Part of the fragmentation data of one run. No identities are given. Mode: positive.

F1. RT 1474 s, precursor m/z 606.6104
236.243;114
237.256;101
264.314;393
265.272;413
266.257;120
282.309;52
283.331;45
575.629;148
576.654;74
587.658;999
588.639;647

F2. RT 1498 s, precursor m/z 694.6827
309.277;354
311.290;419
339.257;70
385.328;48
618.590;84
634.554;85
636.576;196
658.564;88
659.593;62
675.596;41
676.646;999
677.491;228

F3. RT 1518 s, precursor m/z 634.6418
252.269;108
253.273;122
264.269;779
265.272;999
266.276;262
282.280;187
283.283;235
284.286;70
368.389;79
616.639;156
634.646;50

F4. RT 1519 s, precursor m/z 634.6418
265.316;500
266.278;123
282.323;68
283.325;64
368.451;44
603.682;156
604.713;78
615.740;999
616.675;641

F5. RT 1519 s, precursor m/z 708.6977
311.320;78
411.457;88
452.413;48
523.562;103
632.644;840
648.476;77
649.364;52
650.646;999
651.542;51
652.797;41
663.575;182
672.590;65
673.434;47
681.756;42
690.008;88
690.720;687
691.601;255

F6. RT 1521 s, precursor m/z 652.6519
133.086;73
280.300;135
282.316;69
283.264;92
284.296;55
297.279;519
298.311;265
311.295;475
316.324;68
354.373;122
368.392;40
616.640;51
634.651;999

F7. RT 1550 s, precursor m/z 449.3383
99.130;78
140.989;182
142.166;94
239.126;147
290.126;153
291.133;209
335.144;307
349.203;74
361.280;94
369.280;97
389.129;314
391.177;125
403.349;119
405.241;90
413.479;110
430.394;76
431.318;999
432.255;232

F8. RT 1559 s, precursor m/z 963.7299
291.203;233
347.268;179
655.513;999
945.878;284
946.857;77

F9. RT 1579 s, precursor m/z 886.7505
575.541;999
613.484;41
851.673;43
869.208;110
869.822;500

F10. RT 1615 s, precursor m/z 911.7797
95.085;253
149.133;247
291.232;999
869.602;241

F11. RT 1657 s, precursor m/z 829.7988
523.578;405
524.495;61
570.592;999
571.411;162
812.853;51

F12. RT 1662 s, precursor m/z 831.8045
523.519;121
524.561;366
525.527;366
549.539;105
570.697;254
571.625;852
572.605;999
575.542;197
577.575;59
603.556;76
813.860;63
814.849;97

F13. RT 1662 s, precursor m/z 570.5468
123.165;51
135.107;85
149.181;66
151.180;46
225.269;455
254.312;246
271.327;88
272.324;999
299.315;197
328.366;166
496.663;89
553.572;51

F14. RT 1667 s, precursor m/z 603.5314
135.150;168
149.150;173
245.274;159
247.313;248
263.284;381
264.305;341
265.263;999
266.263;375
319.280;506
320.297;576
321.274;242
339.323;326
340.338;211
510.545;165
528.528;527
529.536;205
546.538;565
584.559;159

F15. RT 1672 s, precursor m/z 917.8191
563.629;74
587.631;95
588.684;67
591.683;78
613.624;999
621.642;82
625.684;82
633.568;213
634.922;92
635.648;654
647.658;900
648.656;114
649.569;263
661.597;337
857.758;76
899.236;90
900.006;122
900.869;112

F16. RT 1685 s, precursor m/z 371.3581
135.105;428
147.148;325
148.121;312
161.172;377
162.151;488
190.194;311
204.232;388
216.215;443
230.207;361
234.250;389
243.244;443
244.261;999
245.288;439
258.296;642
259.294;463
260.302;633
274.260;466
288.294;479

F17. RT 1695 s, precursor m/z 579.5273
136.179;69
137.177;105
149.181;119
163.210;51
240.291;421
247.288;245
248.302;227
266.295;999
267.288;115
313.351;173
314.338;192
321.321;148
322.333;171
504.578;171
522.585;48

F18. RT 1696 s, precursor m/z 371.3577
135.131;297
147.131;321
148.119;281
161.142;341
162.148;328
176.183;271
190.186;315
216.182;443
230.195;353
234.240;389
243.234;435
244.220;999
245.240;357
258.249;521
259.281;421
260.265;649
274.283;414
288.316;576

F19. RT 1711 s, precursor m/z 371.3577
135.143;320
147.100;340
149.148;284
161.176;334
203.197;307
204.163;361
215.164;303
216.174;415
230.222;335
234.245;320
243.222;493
244.230;999
248.272;275
258.242;629
259.263;324
260.257;625
274.253;492
288.275;484

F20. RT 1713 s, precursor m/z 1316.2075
456.194;99
625.350;161
690.956;181
1100.087;86
1132.956;74
1226.126;124
1230.352;243
1252.033;58
1255.625;127
1268.199;141
1274.804;148
1278.732;89
1281.629;146
1285.452;56
1286.613;79
1297.971;287
1299.007;999

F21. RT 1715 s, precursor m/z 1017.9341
369.372;999
493.492;74
565.587;81
647.646;261
649.661;602
737.861;40

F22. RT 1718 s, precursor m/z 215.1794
97.120;61
105.098;311
107.146;156
119.054;615
121.045;329
131.068;113
133.071;999
135.100;230
145.106;519
159.136;916
173.110;412
187.161;882

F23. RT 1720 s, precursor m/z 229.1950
107.095;101
119.052;377
121.112;245
133.071;501
135.101;457
147.093;999
149.179;84
159.122;652
161.189;52
173.139;630
201.190;620
211.165;81

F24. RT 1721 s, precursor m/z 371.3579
135.122;380
136.111;322
147.108;320
149.136;419
162.142;369
176.155;316
204.176;435
216.186;486
230.226;456
234.205;386
243.232;394
244.215;999
245.212;465
258.241;612
259.237;570
260.317;662
274.285;462
288.316;583

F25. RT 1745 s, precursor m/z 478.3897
293.161;70
337.290;104
341.346;72
348.401;88
393.285;127
415.353;94
417.197;80
418.191;338
419.207;222
420.288;146
421.281;198
433.443;81
442.272;96
443.221;184
460.362;943
461.308;999
462.173;94
469.364;75

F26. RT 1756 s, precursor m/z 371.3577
135.128;288
147.154;299
161.191;331
162.188;330
175.196;263
176.213;288
190.209;320
204.213;359
216.225;428
220.233;258
230.238;344
243.270;436
244.279;999
258.296;627
259.303;345
260.282;607
274.311;433
288.308;486

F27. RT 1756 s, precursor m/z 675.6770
305.265;918
306.225;999
307.219;353
370.347;48

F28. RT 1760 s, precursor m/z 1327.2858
674.053;151
674.657;999
675.650;232
873.894;119
907.621;174
1013.876;257
1017.504;235
1051.631;142
1110.648;329
1195.153;189
1253.469;187
1267.079;173
1282.127;160
1283.934;186
1286.303;194
1292.630;164
1296.976;323
1321.228;515

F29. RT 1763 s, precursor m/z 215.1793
105.033;167
107.133;153
119.126;537
121.130;327
131.154;151
133.126;971
135.171;222
145.175;340
147.177;175
155.078;67
159.127;999
173.204;435
187.215;633
197.196;96
198.148;46

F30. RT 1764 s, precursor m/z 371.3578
135.144;372
148.151;346
149.153;396
161.185;474
162.174;429
190.212;364
203.192;342
204.222;358
216.246;502
234.257;416
243.227;433
244.236;999
245.270;433
258.251;609
259.296;493
260.292;699
274.276;459
288.301;515

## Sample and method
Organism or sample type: Homo sapiens
MS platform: LTQ Velos ETD
Study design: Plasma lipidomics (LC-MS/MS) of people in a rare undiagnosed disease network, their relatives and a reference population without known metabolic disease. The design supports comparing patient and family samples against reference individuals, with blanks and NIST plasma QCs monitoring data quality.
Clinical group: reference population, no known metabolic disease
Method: LC-MS/MS lipidomics positive mode
Material: blood plasma
Project: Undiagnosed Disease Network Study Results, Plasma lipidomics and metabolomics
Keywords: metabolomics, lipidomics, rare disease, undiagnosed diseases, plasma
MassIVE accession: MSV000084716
